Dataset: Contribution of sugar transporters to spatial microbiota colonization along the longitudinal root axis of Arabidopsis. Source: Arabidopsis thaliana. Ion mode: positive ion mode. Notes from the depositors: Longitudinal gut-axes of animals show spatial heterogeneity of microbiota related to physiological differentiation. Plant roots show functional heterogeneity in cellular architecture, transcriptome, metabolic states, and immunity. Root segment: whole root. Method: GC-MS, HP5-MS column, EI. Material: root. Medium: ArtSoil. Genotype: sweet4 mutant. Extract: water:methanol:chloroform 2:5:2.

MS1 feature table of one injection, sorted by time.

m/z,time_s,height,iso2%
505.1,908,2.8e3,19
326.9,908,2.2e3,27
431.1,908,2.4e3,11
361.2,910,7.3e3,19
204.1,910,5.3e3,-
169.0,910,3.1e3,-
129.0,910,4.1e3,-
332.1,910,2.2e3,-
243.1,911,2.4e3,-
319.1,911,2.3e3,-
331.1,915,2.2e3,-
227.1,917,5.5e3,-
353.1,917,2.7e3,-
292.1,919,4.6e3,-
333.1,919,5.4e3,25
170.0,920,2.6e3,-
163.0,920,2.0e3,-
189.1,920,1.1e4,-
103.1,920,1.1e4,-
133.0,920,7.4e3,-
305.1,920,5.7e3,-
319.1,920,5.5e3,20
143.0,920,3.5e3,-
271.1,920,3.2e3,22
332.1,920,3.0e3,-
89.0,920,2.8e3,-
229.1,920,2.5e3,-
331.1,920,2.1e3,-
161.0,920,2.0e3,-
230.1,920,2.0e3,-
129.0,920,1.1e4,-
361.2,920,1.0e4,17
117.0,920,7.5e3,-
243.1,920,4.7e3,-
169.0,920,4.5e3,-
231.1,920,4.5e3,-
203.1,920,4.4e3,-
157.0,920,4.1e3,-
190.1,920,3.3e3,-
244.1,920,2.6e3,-
